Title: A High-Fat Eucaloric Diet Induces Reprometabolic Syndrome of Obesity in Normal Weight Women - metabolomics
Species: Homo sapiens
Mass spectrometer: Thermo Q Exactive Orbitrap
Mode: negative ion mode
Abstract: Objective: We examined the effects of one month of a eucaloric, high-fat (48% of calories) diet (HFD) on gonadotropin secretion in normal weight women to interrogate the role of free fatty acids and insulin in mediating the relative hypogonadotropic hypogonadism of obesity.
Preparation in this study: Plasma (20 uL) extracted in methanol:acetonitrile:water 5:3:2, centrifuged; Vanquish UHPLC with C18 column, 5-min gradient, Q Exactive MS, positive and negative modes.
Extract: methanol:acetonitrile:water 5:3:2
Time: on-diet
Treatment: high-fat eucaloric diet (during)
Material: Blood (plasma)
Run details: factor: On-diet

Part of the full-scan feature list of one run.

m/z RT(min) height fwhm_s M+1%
443.921 3.80 3.9e4 1 -
608.320 3.80 3.8e4 2 -
359.990 3.80 3.3e4 2 -
694.431 3.80 2.8e4 2 -
347.003 3.80 2.9e5 3 -
194.988 3.80 2.1e5 3 -
348.001 3.80 1.7e5 5 -
172.997 3.80 1.3e5 4 -
348.998 3.80 9.9e4 3 -
137.023 3.80 8.9e4 5 -
131.070 3.80 5.1e4 26 -
278.950 3.80 3.9e4 2 -
788.545 3.80 3.9e4 5 -
368.986 3.80 3.0e4 1 -
155.990 3.81 2.9e5 1 -
209.004 3.81 1.2e5 3 -
198.931 3.81 1.2e5 8 -
170.006 3.81 8.2e4 2 -
223.020 3.81 6.7e4 2 -
276.992 3.81 6.3e4 2 -
203.082 3.81 5.7e4 2 -
648.351 3.81 5.3e4 4 -
227.922 3.81 5.1e4 1 -
650.367 3.81 4.5e4 5 -
156.990 3.82 3.6e5 3 -
142.974 3.82 2.2e5 3 -
578.347 3.82 2.0e5 4 36
476.279 3.82 9.2e4 3 -
478.295 3.82 6.7e4 4 -
171.019 3.82 5.4e4 12 -
834.529 3.82 4.4e4 3 -
164.071 3.82 4.1e4 2 -
175.079 3.82 3.3e4 5 -
93.000 3.82 3.2e4 3 -
203.067 3.82 2.9e4 2 -
131.035 3.82 2.2e5 2 -
241.092 3.82 1.1e5 5 -
122.032 3.82 9.7e4 8 -
146.024 3.82 7.6e4 15 -
786.530 3.82 7.3e4 4 -
142.050 3.82 5.1e4 27 -
570.369 3.82 4.6e4 4 -
652.384 3.82 4.4e4 4 -
680.415 3.82 4.3e4 3 -
664.383 3.82 3.9e4 3 -
124.039 3.82 2.9e4 3 -
159.938 3.83 4.0e5 5 8
272.884 3.83 2.0e5 12 -
156.944 3.83 1.6e5 5 -
143.070 3.83 8.7e4 24 -
213.085 3.83 6.3e4 4 -
640.294 3.83 5.7e4 6 -
187.119 3.83 5.5e4 6 -
176.894 3.83 5.1e4 9 -
255.108 3.83 3.3e4 2 -
639.280 3.83 2.9e4 3 -
602.347 3.83 4.0e5 4 30
588.332 3.83 2.9e5 5 35
115.039 3.83 2.2e5 27 -
192.911 3.83 1.7e5 22 -
761.582 3.83 1.3e5 5 44
165.018 3.83 1.1e5 4 -
115.002 3.83 4.8e4 10 -
733.551 3.83 4.8e4 3 -
116.914 3.83 4.6e4 2 -
201.113 3.83 4.2e4 5 -
552.332 3.83 4.2e4 5 -
127.050 3.84 2.1e5 7 -
344.006 3.84 1.9e5 8 -
217.046 3.84 5.9e4 5 -
183.934 3.84 5.0e4 6 -
138.970 3.84 5.0e4 6 -
302.964 3.84 4.6e4 7 -
171.047 3.84 4.4e4 16 -
199.170 3.84 4.2e4 5 -
240.077 3.84 3.5e4 2 -
162.019 3.84 3.4e4 2 -
117.924 3.84 3.3e4 3 -
187.097 3.84 2.1e5 5 -
171.102 3.84 1.1e5 10 -
88.039 3.84 1.1e5 3 -
638.278 3.84 7.9e4 4 -
201.957 3.84 7.3e4 8 -
241.145 3.84 6.0e4 7 -
114.948 3.84 5.5e4 6 -
114.055 3.84 5.1e4 5 -
622.335 3.84 4.3e4 8 -
378.242 3.84 4.1e4 3 -
305.198 3.84 4.0e4 4 -
325.185 3.84 3.9e4 3 -
289.946 3.84 3.4e4 3 -
500.279 3.85 4.2e5 4 30
131.081 3.85 2.8e5 8 -
299.099 3.85 2.1e5 10 -
174.933 3.85 1.3e5 12 -
145.061 3.85 1.1e5 4 -
171.498 3.85 8.6e4 6 -
297.244 3.85 8.5e4 5 -
365.219 3.85 8.3e4 4 -
142.943 3.85 7.4e4 13 -
